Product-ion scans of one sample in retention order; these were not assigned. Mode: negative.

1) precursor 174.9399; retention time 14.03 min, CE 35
65.013 9
74.993 37
76.990 12
88.039 4
90.970 8
132.029 10
132.056 5
133.039 4
133.051 5
134.035 8
134.981 50
148.051 11
148.961 100
174.940 11

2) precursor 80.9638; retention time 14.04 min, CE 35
64.018 3
65.013 11
78.958 3
80.964 100

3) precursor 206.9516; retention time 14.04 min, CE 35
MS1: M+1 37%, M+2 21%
74.992 2
78.958 1
126.904 1
132.983 7
148.961 1
188.941 1
206.952 100

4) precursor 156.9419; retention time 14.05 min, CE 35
65.013 5
74.993 13
78.972 3
79.980 4
90.970 100
91.029 2
92.049 6
93.053 34
115.029 4
130.040 14
133.984 6
156.942 5

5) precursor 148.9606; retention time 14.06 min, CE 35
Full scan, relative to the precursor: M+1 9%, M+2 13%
74.992 58
87.007 1
90.970 1
148.961 100

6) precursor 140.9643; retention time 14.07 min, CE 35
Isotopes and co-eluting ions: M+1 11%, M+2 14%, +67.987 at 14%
63.961 6
74.993 100
78.958 3
140.964 2

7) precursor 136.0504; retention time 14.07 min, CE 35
61.987 46
63.905 34
63.915 30
75.007 36
78.958 59
84.025 29
86.003 26
86.095 36
88.862 28
96.032 63
109.039 44
118.040 38
136.051 100

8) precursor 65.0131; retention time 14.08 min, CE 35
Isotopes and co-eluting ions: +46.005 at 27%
64.005 3
64.969 1
65.013 100

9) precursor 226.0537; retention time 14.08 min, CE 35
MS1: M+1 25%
57.033 87
63.961 2
64.969 3
92.049 8
93.033 4
113.034 3
141.001 26
156.011 100
186.025 2
226.054 55

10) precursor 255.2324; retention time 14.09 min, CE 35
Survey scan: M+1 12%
74.992 1
78.958 1
148.961 1
172.976 1
215.943 1
228.933 1
241.911 1
241.923 3
242.922 1
250.938 1
255.233 100

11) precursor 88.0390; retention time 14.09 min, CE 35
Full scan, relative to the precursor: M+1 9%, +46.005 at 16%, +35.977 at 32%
56.906 6
79.076 6
88.039 100

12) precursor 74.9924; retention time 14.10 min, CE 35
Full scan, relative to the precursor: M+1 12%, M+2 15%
74.993 100

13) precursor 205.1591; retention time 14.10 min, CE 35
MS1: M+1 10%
71.049 1
74.993 1
76.990 1
87.007 1
103.964 1
116.024 1
125.023 2
148.960 1
189.127 1
205.159 100

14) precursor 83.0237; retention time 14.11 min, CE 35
56.000 1
65.013 2
66.958 3
68.000 1
83.024 100

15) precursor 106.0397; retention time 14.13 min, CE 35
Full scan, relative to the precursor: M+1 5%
64.018 11
65.013 14
106.040 100

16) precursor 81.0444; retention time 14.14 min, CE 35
64.018 5
65.013 18
78.958 4
81.045 100

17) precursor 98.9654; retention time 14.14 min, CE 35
98.948 100
98.954 21
99.019 30
99.044 3

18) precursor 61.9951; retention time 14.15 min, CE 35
61.987 100
61.995 22

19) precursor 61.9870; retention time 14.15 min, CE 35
61.987 100
61.995 22

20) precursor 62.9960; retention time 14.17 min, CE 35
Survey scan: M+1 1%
60.992 1
62.996 100

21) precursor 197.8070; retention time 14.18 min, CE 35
61.987 54
65.013 50
75.993 23
78.958 66
80.916 22
93.033 51
96.968 73
113.943 22
141.000 27
144.055 32
156.056 43
162.838 93
171.067 100
197.807 64

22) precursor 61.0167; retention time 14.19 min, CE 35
60.992 100

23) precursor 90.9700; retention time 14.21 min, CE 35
50.002 2
59.975 1
74.989 7
90.970 100

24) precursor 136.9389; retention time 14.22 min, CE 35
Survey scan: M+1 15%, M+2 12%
78.958 1
93.033 1
136.939 100

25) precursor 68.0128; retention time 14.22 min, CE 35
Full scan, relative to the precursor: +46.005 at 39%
50.002 38
53.967 1
65.997 3
68.013 100

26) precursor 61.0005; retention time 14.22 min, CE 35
60.992 100

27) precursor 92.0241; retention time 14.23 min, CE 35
50.002 8
65.013 100
75.993 2
92.024 71

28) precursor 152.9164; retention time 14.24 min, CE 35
152.917 100
152.970 1

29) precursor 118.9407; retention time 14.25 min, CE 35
95.951 28
118.941 100

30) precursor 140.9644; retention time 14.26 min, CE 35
57.938 2
63.961 15
74.993 100
96.959 6
96.975 4
99.055 4
127.050 3
133.968 3

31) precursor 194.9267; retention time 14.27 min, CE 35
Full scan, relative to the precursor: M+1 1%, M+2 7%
96.959 100

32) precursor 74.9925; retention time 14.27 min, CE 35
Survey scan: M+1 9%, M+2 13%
74.992 100

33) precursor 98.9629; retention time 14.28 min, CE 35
81.952 21
98.963 100

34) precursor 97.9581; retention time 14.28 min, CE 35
80.955 4
80.960 1
81.952 1
97.958 100

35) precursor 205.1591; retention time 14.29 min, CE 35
125.023 1
146.117 1
187.024 1
205.159 100

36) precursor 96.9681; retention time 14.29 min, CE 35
79.956 100

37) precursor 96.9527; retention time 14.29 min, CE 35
79.956 100

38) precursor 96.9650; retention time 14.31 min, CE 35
79.956 100

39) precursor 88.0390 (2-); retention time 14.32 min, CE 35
56.068 8
57.166 8
59.622 9
64.496 9
75.060 8
75.847 9
88.039 100
114.660 10
117.358 9
123.645 9
139.197 8
141.943 9
160.187 9
164.343 9

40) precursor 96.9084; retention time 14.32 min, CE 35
79.956 100

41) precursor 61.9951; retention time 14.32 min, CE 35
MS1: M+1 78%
61.987 100
61.995 28

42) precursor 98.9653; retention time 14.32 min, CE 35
81.952 22
98.963 100

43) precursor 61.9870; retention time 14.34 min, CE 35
61.987 100
61.995 31

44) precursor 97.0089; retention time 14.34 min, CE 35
79.956 100

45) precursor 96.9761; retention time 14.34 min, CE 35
79.956 100

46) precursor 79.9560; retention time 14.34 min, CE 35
79.956 100

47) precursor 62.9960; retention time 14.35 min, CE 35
62.996 100

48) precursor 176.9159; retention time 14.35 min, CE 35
96.959 100
97.039 2
176.916 4

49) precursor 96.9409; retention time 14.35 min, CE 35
79.956 100

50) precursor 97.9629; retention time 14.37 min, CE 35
79.956 3
80.955 21
81.952 6
97.963 100

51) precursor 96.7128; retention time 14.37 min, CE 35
79.956 100

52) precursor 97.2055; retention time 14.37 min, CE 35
79.956 100

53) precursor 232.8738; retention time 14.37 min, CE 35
96.959 38
152.917 100
170.927 8
232.874 49

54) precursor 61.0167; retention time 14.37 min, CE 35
60.992 100

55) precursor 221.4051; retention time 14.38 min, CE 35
63.914 8
89.878 10
96.959 19
98.955 49
138.937 100
140.932 82
140.940 19
171.124 9
181.183 9
185.989 10

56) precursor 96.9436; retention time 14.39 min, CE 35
79.956 100

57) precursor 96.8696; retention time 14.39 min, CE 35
79.956 100

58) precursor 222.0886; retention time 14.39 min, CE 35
63.989 82
64.910 99
102.009 83
165.185 87
172.034 91
195.067 100

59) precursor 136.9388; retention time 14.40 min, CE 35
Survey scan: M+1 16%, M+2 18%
136.939 100

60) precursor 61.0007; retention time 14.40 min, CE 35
60.992 100

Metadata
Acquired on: Q Exactive
Sample: setting: Puget Sound seawater, 8 m depth, summer; latitude and longitude as deposited: 48.15 N, 123.01 W; time: 96 hours; treatment: 13C7,15N-labelled homarine; method: HILIC negative mode DDA; dose: 90 nM; material: marine particulate matter on filter
Title: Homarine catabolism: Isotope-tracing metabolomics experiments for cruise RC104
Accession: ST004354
